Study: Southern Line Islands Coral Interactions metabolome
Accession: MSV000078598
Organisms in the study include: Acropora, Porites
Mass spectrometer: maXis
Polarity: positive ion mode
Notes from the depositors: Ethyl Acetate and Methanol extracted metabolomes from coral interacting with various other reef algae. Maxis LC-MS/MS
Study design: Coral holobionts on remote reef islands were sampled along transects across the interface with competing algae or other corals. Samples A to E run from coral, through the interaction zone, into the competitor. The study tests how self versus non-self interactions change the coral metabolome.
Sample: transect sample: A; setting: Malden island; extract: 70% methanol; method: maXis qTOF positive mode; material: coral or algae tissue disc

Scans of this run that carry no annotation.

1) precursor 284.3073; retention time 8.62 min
MZ: 93.079 94.072 95.088 102.102 107.086 111.077 116.108 117.965 119.022 119.086 121.061 121.100 144.130 158.150 162.102 166.970 172.175 176.157 183.097 184.109 242.236 264.179
RA: 88 80 91 82 68 63 86 95 77 77 73 82 64 75 71 64 79 71 66 71 73 100

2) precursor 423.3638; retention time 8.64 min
MZ: 93.073 95.092 121.099 128.062 133.102 135.124 151.149 167.111 174.104 195.056 199.228 207.100 245.091 273.074 273.141 289.212 297.228 305.135 309.178 361.223 363.175 421.219
RA: 89 88 75 89 70 74 100 72 79 74 68 70 82 70 77 95 74 72 75 77 93 75

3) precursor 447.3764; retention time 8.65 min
MZ: 93.069 123.046 164.154 183.118 185.136 191.065 193.178 195.092 197.135 205.149 242.920 247.167 247.208 284.201 333.209 350.273 357.259 410.306 445.282 445.327 445.372 447.371
RA: 46 42 40 40 51 50 39 39 48 48 39 50 50 48 39 41 39 40 64 50 100 40

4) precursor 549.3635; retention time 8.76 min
MZ: 137.060 179.071 180.117 185.079 225.077 226.080 235.132 321.234 421.305 437.222 438.215 439.237 487.372 489.319 490.316 491.331 492.555 517.357 546.415 547.336 547.395 547.427
RA: 18 19 17 18 100 22 18 19 18 34 29 34 18 78 37 20 23 17 22 29 18 20

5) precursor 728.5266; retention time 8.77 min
MZ: 123.077 157.105 206.122 207.783 209.116 215.149 252.145 273.950 286.314 287.311 309.227 331.231 336.330 362.275 385.231 473.282 479.317 504.302 528.809 585.512 725.565 726.139
RA: 42 42 52 42 43 44 49 47 100 43 43 84 41 45 44 87 45 42 49 45 52 41

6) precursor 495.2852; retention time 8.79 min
MZ: 54.039 111.046 123.082 172.122 196.141 197.048 209.116 225.162 236.134 248.166 253.215 256.261 297.115 309.174 323.138 323.299 326.338 337.126 425.349 459.345 493.289 493.336
RA: 36 40 38 40 36 36 47 41 36 40 37 100 35 44 36 36 34 43 34 36 47 56

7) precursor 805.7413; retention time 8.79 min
MZ: 82.034 93.071 107.087 121.102 123.118 145.107 158.962 171.117 184.073 335.221 355.339 367.335 367.372 377.259 385.346 401.240 402.247 405.353 425.332 426.343 442.097 460.352
RA: 47 64 63 100 80 57 65 65 75 52 65 72 54 83 80 68 54 67 60 59 52 55

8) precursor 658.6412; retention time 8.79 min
MZ: 109.099 123.080 137.165 240.163 248.191 256.040 256.262 257.264 258.281 265.140 278.156 321.167 346.272 351.145 359.262 390.329 406.321 462.263 485.375 645.339 656.494 656.542
RA: 3 4 4 7 3 4 100 14 8 5 3 4 4 4 4 4 4 4 4 4 8 4

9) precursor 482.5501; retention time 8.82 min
MZ: 91.056 119.082 123.044 129.061 145.102 173.134 205.048 207.134 215.046 228.246 240.272 242.284 242.780 243.231 244.237 254.289 255.287 258.280 349.185 464.512 465.503 480.505
RA: 19 35 22 20 32 20 20 27 20 19 27 22 21 100 20 29 20 55 21 43 24 33

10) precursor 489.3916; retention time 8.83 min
MZ: 106.954 151.113 157.152 163.073 227.104 239.101 256.260 277.139 304.033 333.168 377.194 377.277 389.353 401.306 401.346 403.306 424.229 431.262 431.291 433.218 487.331 487.371
RA: 36 30 27 31 27 26 27 47 26 31 57 34 49 27 27 26 34 27 26 27 70 100

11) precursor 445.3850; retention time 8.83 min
MZ: 107.051 107.081 128.064 133.102 147.116 149.062 149.135 171.120 181.021 213.159 245.174 253.189 295.247 300.921 333.102 333.167 349.200 373.314 398.792 402.248 431.346 443.350
RA: 72 59 100 67 95 61 64 61 64 57 65 60 96 65 65 70 61 67 75 59 60 86

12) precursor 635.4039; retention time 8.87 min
MZ: 125.053 133.104 141.126 161.092 205.089 211.093 226.952 233.075 251.092 255.116 269.099 341.264 353.203 384.218 460.386 490.373 516.357 572.381 574.392 575.351 632.410 633.151
RA: 22 17 18 18 18 18 36 22 100 20 61 22 19 22 17 25 18 40 18 38 43 24
